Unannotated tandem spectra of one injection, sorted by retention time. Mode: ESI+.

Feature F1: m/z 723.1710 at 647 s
-----
685.439	1.00
723.174	0.47
721.500	0.25
686.438	0.23
87.044	0.23
718.169	0.21
719.994	0.20
720.501	0.18
175.137	0.17
554.370	0.15
186.124	0.15
81.032	0.15
447.300	0.14
233.174	0.14
525.351	0.14
445.279	0.12
371.243	0.12
247.833	0.11
-----

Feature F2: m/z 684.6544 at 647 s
-----
681.577	1.00
282.275	0.77
666.641	0.72
264.272	0.68
682.577	0.61
667.647	0.60
680.947	0.60
684.655	0.60
664.466	0.51
367.139	0.45
339.110	0.43
366.138	0.40
648.638	0.38
337.112	0.31
649.654	0.30
681.465	0.29
680.706	0.28
265.253	0.27
-----

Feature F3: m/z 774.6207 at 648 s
-----
706.632	1.00
707.636	0.44
708.641	0.13
725.834	0.11
771.505	0.07
728.620	0.07
729.612	0.07
365.132	0.06
770.624	0.06
706.540	0.06
705.490	0.05
771.583	0.05
772.529	0.05
707.544	0.05
730.013	0.04
337.115	0.04
475.395	0.04
771.007	0.04
-----

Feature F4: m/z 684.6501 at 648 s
-----
684.658	1.00
366.142	0.83
337.102	0.55
681.573	0.52
682.573	0.42
282.280	0.40
264.276	0.36
680.966	0.28
666.660	0.26
647.772	0.25
338.112	0.25
365.127	0.23
175.134	0.22
229.137	0.20
681.787	0.19
552.332	0.19
190.191	0.18
384.225	0.18
-----

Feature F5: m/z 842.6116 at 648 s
-----
706.628	1.00
707.648	0.93
821.554	0.49
839.650	0.35
841.080	0.35
839.595	0.28
822.938	0.24
840.868	0.23
823.233	0.23
802.881	0.22
725.841	0.20
337.111	0.20
233.173	0.19
273.189	0.19
840.249	0.19
822.221	0.18
706.559	0.18
822.867	0.18
-----

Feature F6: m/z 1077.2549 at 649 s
-----
1077.252	1.00
1075.727	0.66
1073.253	0.12
1074.261	0.10
1074.766	0.10
1073.743	0.08
1075.294	0.08
1053.233	0.05
1075.397	0.04
621.421	0.04
737.511	0.04
200.121	0.04
1052.728	0.04
99.080	0.03
1047.734	0.03
1074.646	0.03
1069.106	0.03
536.359	0.03
-----

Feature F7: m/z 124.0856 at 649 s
-----
124.086	1.00
83.061	0.06
84.045	0.02
-----

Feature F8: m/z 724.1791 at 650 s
-----
685.435	1.00
724.175	0.86
686.444	0.44
117.091	0.43
87.043	0.38
175.133	0.37
438.290	0.33
99.079	0.31
722.514	0.29
721.509	0.28
364.250	0.27
679.461	0.24
244.165	0.24
233.174	0.22
496.331	0.22
267.177	0.21
273.187	0.21
447.297	0.21
-----

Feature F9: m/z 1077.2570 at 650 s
-----
1077.248	1.00
1075.723	0.41
1074.774	0.17
1074.269	0.17
1073.748	0.14
1073.241	0.10
1075.275	0.05
1053.217	0.05
1075.630	0.04
99.082	0.04
233.177	0.03
737.498	0.03
87.045	0.03
1074.396	0.03
1073.153	0.03
1074.356	0.03
969.662	0.02
447.290	0.02
-----

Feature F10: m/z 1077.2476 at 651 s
-----
1077.250	1.00
1075.725	0.40
1074.762	0.14
1074.270	0.08
1073.742	0.07
1075.269	0.06
1073.239	0.05
99.079	0.04
447.301	0.04
87.042	0.03
912.627	0.03
853.574	0.03
389.262	0.03
1075.593	0.03
1027.709	0.03
1074.524	0.03
81.030	0.03
117.091	0.02
-----

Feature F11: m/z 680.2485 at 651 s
-----
365.137	1.00
337.104	0.60
677.408	0.21
366.136	0.16
678.417	0.09
338.106	0.07
367.148	0.04
664.452	0.03
663.456	0.03
383.134	0.03
282.275	0.03
339.111	0.03
607.396	0.03
573.360	0.03
676.458	0.03
665.465	0.02
677.480	0.02
264.265	0.02
-----

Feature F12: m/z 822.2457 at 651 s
-----
820.242	1.00
820.554	0.99
802.884	0.69
803.219	0.55
87.043	0.51
615.584	0.43
820.599	0.43
447.296	0.36
819.900	0.35
403.279	0.35
803.902	0.30
815.247	0.29
229.145	0.28
380.242	0.28
387.244	0.28
820.715	0.27
803.562	0.25
175.131	0.23
-----

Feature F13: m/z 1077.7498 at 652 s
-----
1077.752	1.00
1076.227	0.45
1075.725	0.24
1075.275	0.17
1074.768	0.16
1074.269	0.15
795.542	0.05
1073.765	0.05
1075.648	0.05
621.405	0.04
87.044	0.03
157.104	0.03
679.462	0.03
447.289	0.03
1073.254	0.03
505.323	0.03
853.579	0.03
804.192	0.03
-----

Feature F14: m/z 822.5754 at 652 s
-----
822.568	1.00
820.568	0.25
820.242	0.18
820.905	0.18
803.552	0.13
803.877	0.11
115.074	0.11
175.134	0.10
803.229	0.09
819.908	0.09
806.556	0.08
802.875	0.07
383.266	0.06
819.586	0.06
769.522	0.05
200.122	0.05
363.928	0.05
467.290	0.05
-----

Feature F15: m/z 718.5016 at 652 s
-----
117.089	1.00
438.286	0.64
496.338	0.58
273.186	0.52
267.176	0.49
247.828	0.46
409.271	0.42
215.143	0.38
389.256	0.37
175.129	0.34
380.250	0.33
81.030	0.32
715.487	0.32
447.288	0.31
563.375	0.31
233.174	0.30
467.306	0.30
99.079	0.29
-----

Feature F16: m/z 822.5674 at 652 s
-----
822.565	1.00
820.910	0.23
820.575	0.22
820.233	0.15
803.219	0.15
819.906	0.10
87.044	0.08
725.488	0.08
802.893	0.07
438.308	0.06
615.576	0.06
525.853	0.05
821.041	0.05
467.305	0.05
795.549	0.04
538.865	0.04
616.574	0.04
337.110	0.04
-----

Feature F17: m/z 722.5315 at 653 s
-----
685.433	1.00
389.253	0.59
447.286	0.57
305.874	0.57
467.811	0.56
99.080	0.51
679.451	0.50
325.218	0.48
621.417	0.47
175.132	0.47
117.091	0.45
438.290	0.45
563.374	0.40
306.208	0.38
409.265	0.37
525.351	0.37
363.917	0.37
87.045	0.37
-----

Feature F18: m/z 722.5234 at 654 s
-----
117.091	1.00
685.440	0.86
447.295	0.76
175.134	0.74
525.352	0.74
496.331	0.73
563.382	0.66
467.315	0.62
325.222	0.60
305.875	0.56
679.460	0.54
438.289	0.53
247.832	0.52
621.417	0.52
267.181	0.51
505.333	0.51
244.166	0.46
233.172	0.44
-----

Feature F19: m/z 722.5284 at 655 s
-----
685.435	1.00
438.290	0.88
117.092	0.78
563.374	0.75
679.458	0.67
621.422	0.67
467.306	0.66
447.294	0.66
233.176	0.65
175.133	0.65
409.267	0.55
505.336	0.54
496.336	0.49
305.871	0.46
267.178	0.45
115.076	0.44
247.831	0.43
306.210	0.41
-----

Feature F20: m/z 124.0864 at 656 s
-----
124.087	1.00
98.860	0.02
-----

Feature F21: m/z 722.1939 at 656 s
-----
99.080	1.00
505.334	0.84
389.252	0.78
525.352	0.77
621.417	0.75
380.250	0.73
467.311	0.71
409.770	0.69
175.134	0.69
438.291	0.67
325.219	0.63
496.831	0.62
679.455	0.61
685.438	0.61
496.333	0.59
409.265	0.59
267.176	0.58
563.378	0.58
-----

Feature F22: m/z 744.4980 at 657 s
-----
744.498	1.00
725.831	0.49
725.497	0.31
742.501	0.26
726.164	0.26
742.855	0.19
726.498	0.11
87.043	0.09
741.486	0.07
250.808	0.06
742.782	0.06
278.941	0.06
724.834	0.05
365.142	0.05
741.990	0.05
296.186	0.05
741.197	0.05
200.124	0.05
-----

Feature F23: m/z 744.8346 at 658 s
-----
725.497	1.00
744.831	0.94
726.175	0.58
742.840	0.49
725.833	0.47
742.513	0.38
743.182	0.34
726.501	0.23
331.212	0.16
87.044	0.12
255.155	0.12
725.679	0.09
728.819	0.09
726.109	0.09
337.100	0.08
667.809	0.08
726.819	0.08
742.663	0.08
-----

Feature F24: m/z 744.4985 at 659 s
-----
744.503	1.00
725.831	0.44
725.503	0.43
726.163	0.21
742.515	0.20
742.848	0.18
87.043	0.16
741.188	0.08
200.121	0.07
726.501	0.07
258.165	0.07
81.031	0.06
725.151	0.06
741.986	0.05
233.174	0.04
287.191	0.04
337.109	0.04
676.613	0.04
-----

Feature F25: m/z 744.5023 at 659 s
-----
744.503	1.00
725.504	0.33
725.832	0.29
742.509	0.25
742.843	0.20
726.169	0.13
87.044	0.08
726.500	0.08
200.126	0.07
741.991	0.06
741.171	0.06
117.094	0.05
365.137	0.05
164.919	0.05
737.502	0.05
389.258	0.05
729.171	0.04
725.453	0.04
-----

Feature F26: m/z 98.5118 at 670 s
-----
87.005	1.00
96.009	0.65
97.011	0.26
89.962	0.05
90.940	0.04
80.971	0.03
-----

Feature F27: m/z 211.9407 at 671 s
-----
211.939	1.00
149.059	0.68
193.929	0.34
188.925	0.24
105.034	0.22
125.988	0.13
169.918	0.12
84.957	0.11
143.995	0.09
170.915	0.09
205.938	0.09
195.977	0.09
149.020	0.08
189.012	0.08
138.996	0.08
152.903	0.07
206.959	0.07
192.929	0.07
-----

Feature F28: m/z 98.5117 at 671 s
-----
87.004	1.00
96.008	0.52
90.949	0.19
97.009	0.11
89.003	0.07
86.007	0.06
88.082	0.05
95.015	0.05
80.974	0.05
88.968	0.04
74.936	0.03
-----

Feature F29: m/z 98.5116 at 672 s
-----
96.008	1.00
87.004	0.99
97.009	0.25
77.999	0.17
86.002	0.16
90.946	0.08
95.012	0.07
88.005	0.06
80.974	0.06
87.032	0.05
88.024	0.05
-----

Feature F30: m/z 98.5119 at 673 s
-----
87.004	1.00
96.009	0.59
97.010	0.23
86.004	0.14
88.004	0.14
90.945	0.07
80.974	0.06
95.003	0.06
82.995	0.04
74.948	0.03
-----

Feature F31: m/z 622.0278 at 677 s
-----
622.026	1.00
540.001	0.13
477.982	0.06
571.669	0.06
149.059	0.05
105.030	0.05
147.958	0.05
267.938	0.04
285.943	0.04
190.975	0.04
393.978	0.04
430.348	0.04
556.023	0.04
81.031	0.04
98.983	0.04
373.960	0.04
492.223	0.04
583.221	0.04
-----

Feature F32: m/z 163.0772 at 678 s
-----
163.075	1.00
105.032	0.59
113.961	0.11
148.068	0.09
87.004	0.08
136.932	0.07
153.075	0.07
117.071	0.06
141.979	0.06
131.975	0.06
96.969	0.05
117.978	0.05
125.965	0.04
135.963	0.04
-----

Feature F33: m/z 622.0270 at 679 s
-----
622.027	1.00
540.006	0.11
331.957	0.09
477.999	0.08
245.938	0.06
267.964	0.06
373.971	0.06
393.972	0.05
105.034	0.05
506.719	0.05
576.351	0.05
455.971	0.04
574.989	0.04
212.915	0.04
505.177	0.04
465.964	0.04
283.030	0.04
600.713	0.04
-----

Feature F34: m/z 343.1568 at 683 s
-----
163.076	1.00
105.033	0.44
164.081	0.12
106.034	0.07
331.408	0.04
300.897	0.04
105.000	0.04
339.809	0.04
340.825	0.04
316.367	0.04
212.998	0.03
278.871	0.03
256.949	0.03
314.858	0.03
318.887	0.03
289.362	0.03
282.839	0.03
283.031	0.03
-----

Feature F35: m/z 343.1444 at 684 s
-----
163.075	1.00
105.034	0.24
164.080	0.19
177.007	0.04
165.085	0.04
163.040	0.03
106.037	0.03
287.869	0.03
162.131	0.03
308.373	0.03
306.362	0.03
274.896	0.02
312.358	0.02
320.987	0.02
150.071	0.02
310.987	0.02
222.117	0.02
237.850	0.02
-----

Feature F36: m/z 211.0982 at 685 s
-----
149.060	1.00
105.035	0.41
188.927	0.14
193.931	0.12
170.913	0.11
150.063	0.09
180.907	0.07
198.040	0.07
95.873	0.06
135.118	0.06
203.087	0.05
106.031	0.05
113.969	0.04
179.007	0.04
176.982	0.04
190.963	0.04
197.008	0.04
187.924	0.04
-----

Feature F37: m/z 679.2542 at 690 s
-----
365.137	1.00
366.144	0.54
337.102	0.40
443.034	0.14
604.214	0.13
337.070	0.12
642.704	0.11
578.540	0.11
322.861	0.10
213.988	0.10
619.735	0.10
520.950	0.09
621.538	0.09
642.314	0.09
338.104	0.08
585.654	0.08
626.200	0.08
194.969	0.08
-----

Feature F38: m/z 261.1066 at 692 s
-----
127.113	1.00
149.057	1.00
238.989	1.00
227.159	0.97
153.988	0.84
143.104	0.74
238.930	0.74
241.075	0.74
226.898	0.71
238.901	0.68
105.034	0.64
219.037	0.58
258.869	0.58
253.005	0.55
202.907	0.52
-----

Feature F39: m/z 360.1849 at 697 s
-----
163.077	1.00
164.075	0.20
105.031	0.15
296.866	0.12
338.344	0.07
162.956	0.07
332.895	0.07
133.969	0.06
106.038	0.06
316.810	0.06
350.956	0.06
224.844	0.05
105.047	0.05
303.374	0.05
305.120	0.05
314.872	0.05
345.389	0.04
111.046	0.04
-----

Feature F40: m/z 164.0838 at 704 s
-----
105.031	1.00
106.035	0.17
116.966	0.14
91.055	0.08
113.970	0.08
139.980	0.08
118.966	0.07
118.942	0.07
135.010	0.07
154.963	0.06
147.070	0.06
150.987	0.05
-----

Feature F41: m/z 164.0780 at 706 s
-----
105.032	1.00
164.079	0.59
91.955	0.13
117.055	0.13
131.982	0.13
124.089	0.11
140.984	0.10
118.985	0.09
-----

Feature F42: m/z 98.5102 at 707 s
-----
96.008	1.00
87.005	0.94
90.944	0.16
86.009	0.16
80.972	0.15
-----

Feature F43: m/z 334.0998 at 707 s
-----
149.060	1.00
150.062	0.11
160.992	0.04
105.037	0.04
250.880	0.02
-----

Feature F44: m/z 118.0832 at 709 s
-----
118.086	1.00
97.011	0.12
99.083	0.08
113.966	0.07
101.053	0.06
-----

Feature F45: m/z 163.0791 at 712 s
-----
105.033	1.00
139.982	0.14
84.960	0.09
116.073	0.06
-----

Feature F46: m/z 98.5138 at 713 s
-----
87.004	1.00
97.007	0.60
80.973	0.37
96.001	0.32
-----

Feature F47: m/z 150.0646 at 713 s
-----
105.034	1.00
150.061	0.64
106.036	0.26
95.050	0.13
77.038	0.11
131.932	0.07
90.979	0.06
122.020	0.06
107.035	0.04
-----

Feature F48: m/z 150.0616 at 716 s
-----
105.033	1.00
150.061	0.58
106.034	0.15
95.031	0.14
108.016	0.13
128.019	0.09
121.042	0.08
77.040	0.07
122.018	0.06
132.008	0.06
-----

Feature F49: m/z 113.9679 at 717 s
-----
90.947	1.00
100.942	0.15
87.003	0.06
108.954	0.06
94.963	0.05
-----

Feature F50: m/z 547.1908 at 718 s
-----
337.103	1.00
338.111	0.19
233.076	0.13
526.993	0.10
339.909	0.07
475.383	0.06
265.010	0.05
415.057	0.05
415.710	0.05
209.047	0.05
445.904	0.04
508.757	0.04
522.696	0.04
79.020	0.04
105.035	0.04
254.964	0.04
496.767	0.04
513.775	0.04
-----

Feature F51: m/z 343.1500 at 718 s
-----
163.075	1.00
105.033	0.23
164.077	0.13
106.035	0.06
297.922	0.04
149.054	0.03
294.845	0.03
132.095	0.02
133.009	0.02
159.973	0.02
267.014	0.02
317.864	0.02
-----

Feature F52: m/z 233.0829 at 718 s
-----
197.016	1.00
105.034	0.69
209.060	0.58
209.942	0.53
163.077	0.51
189.120	0.48
188.926	0.41
210.929	0.41
146.972	0.38
194.939	0.38
77.043	0.36
118.922	0.32
172.949	0.32
160.992	0.30
229.943	0.28
152.905	0.25
191.979	0.25
187.032	0.23
-----

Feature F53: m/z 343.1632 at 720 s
-----
163.075	1.00
105.033	0.23
164.080	0.11
149.059	0.04
283.026	0.04
106.037	0.03
319.359	0.02
276.889	0.02
233.917	0.02
-----

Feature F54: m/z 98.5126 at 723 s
-----
96.009	1.00
87.005	0.91
97.011	0.49
-----

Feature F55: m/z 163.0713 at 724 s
-----
105.033	1.00
77.037	0.30
150.978	0.20
113.954	0.17
119.976	0.17
-----

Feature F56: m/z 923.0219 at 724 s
-----
923.015	1.00
789.990	0.56
677.976	0.55
247.934	0.16
321.927	0.16
245.936	0.14
453.949	0.12
678.962	0.11
565.959	0.10
433.939	0.09
545.958	0.08
790.986	0.07
299.930	0.07
319.933	0.06
342.917	0.06
341.934	0.06
229.929	0.05
566.961	0.05
-----

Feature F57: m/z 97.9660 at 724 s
-----
96.010	1.00
86.004	0.71
80.972	0.50
87.000	0.40
-----

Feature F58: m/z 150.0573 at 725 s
-----
105.033	1.00
106.037	0.23
77.041	0.10
89.965	0.05
89.058	0.04
95.044	0.04
122.018	0.03
-----

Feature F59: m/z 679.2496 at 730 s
-----
365.137	1.00
337.104	0.41
366.144	0.14
338.103	0.09
599.502	0.06
367.151	0.05
234.822	0.05
365.047	0.05
311.051	0.05
270.893	0.04
568.171	0.04
643.937	0.04
650.669	0.04
286.006	0.04
369.836	0.04
84.962	0.04
656.158	0.04
163.080	0.03
-----

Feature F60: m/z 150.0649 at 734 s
-----
105.034	1.00
150.062	0.56
132.002	0.10
106.041	0.10
147.173	0.07
127.976	0.06
104.009	0.06
90.899	0.05
-----

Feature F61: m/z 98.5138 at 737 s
-----
87.003	1.00
96.008	0.64
-----

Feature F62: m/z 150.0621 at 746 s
-----
105.035	1.00
150.063	0.65
106.040	0.12
122.020	0.08
95.085	0.06
127.970	0.06
-----

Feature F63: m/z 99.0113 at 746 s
-----
87.004	1.00
96.006	0.82
-----

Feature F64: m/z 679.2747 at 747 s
-----
365.136	1.00
337.104	0.33
366.137	0.25
278.881	0.05
367.154	0.04
105.032	0.04
224.988	0.04
337.051	0.04
544.719	0.04
338.106	0.04
570.205	0.04
536.386	0.03
550.783	0.03
339.100	0.03
363.023	0.03
431.875	0.03
470.307	0.03
591.143	0.03
-----

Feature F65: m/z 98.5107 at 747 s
-----
87.004	1.00
96.010	0.76
88.003	0.34
88.932	0.34
80.974	0.23
86.006	0.23
-----

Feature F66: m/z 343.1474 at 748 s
-----
163.075	1.00
105.033	0.30
164.077	0.11
149.057	0.06
136.939	0.03
244.954	0.03
164.053	0.02
91.054	0.02
-----

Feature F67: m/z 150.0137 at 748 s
-----
105.033	1.00
150.016	0.17
106.038	0.12
144.986	0.06
131.923	0.04
132.004	0.03
-----

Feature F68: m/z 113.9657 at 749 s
-----
113.962	1.00
90.946	0.73
108.956	0.31
100.944	0.13
81.117	0.10
88.019	0.09
-----

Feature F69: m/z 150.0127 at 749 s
-----
105.033	1.00
150.016	0.12
97.947	0.08
139.975	0.06
126.976	0.05
105.068	0.05
140.953	0.05
106.045	0.05
104.010	0.04
147.121	0.04
-----

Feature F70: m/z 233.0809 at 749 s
-----
233.078	1.00
105.034	0.12
209.065	0.09
215.021	0.06
189.954	0.05
188.924	0.05
211.943	0.04
140.034	0.04
218.073	0.04
207.098	0.04
136.057	0.03
170.919	0.03
217.937	0.03
161.932	0.03
210.935	0.03
230.934	0.03
182.041	0.03
219.074	0.03
-----

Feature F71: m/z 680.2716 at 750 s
-----
365.135	1.00
337.106	0.41
366.137	0.24
338.106	0.08
367.150	0.05
626.685	0.04
339.110	0.04
622.149	0.04
105.032	0.04
485.741	0.04
455.861	0.04
486.819	0.03
459.373	0.03
624.390	0.03
458.479	0.03
543.924	0.03
645.126	0.03
162.051	0.03
-----

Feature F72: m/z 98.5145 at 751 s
-----
87.005	1.00
96.010	0.42
88.003	0.21
96.044	0.13
90.946	0.13
-----

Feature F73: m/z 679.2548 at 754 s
-----
365.134	1.00
337.105	0.61
366.143	0.22
338.100	0.13
504.919	0.09
578.956	0.06
557.866	0.06
637.874	0.05
537.169	0.04
671.891	0.04
105.029	0.04
421.754	0.04
638.351	0.04
338.055	0.03
415.807	0.03
467.008	0.03
587.825	0.03
652.906	0.03
-----

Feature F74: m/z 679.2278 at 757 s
-----
365.137	1.00
337.104	0.39
366.146	0.14
338.122	0.08
267.049	0.04
149.060	0.03
163.077	0.03
636.881	0.03
634.472	0.03
367.117	0.02
642.724	0.02
83.022	0.02
465.752	0.02
337.232	0.02
449.360	0.02
504.245	0.02
542.804	0.02
366.105	0.02
-----

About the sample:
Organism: Homo sapiens
Acquired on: maXis
Material: feces
Data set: Danone fermentation study
Tags: fecal, fermentation, fermented foods
MassIVE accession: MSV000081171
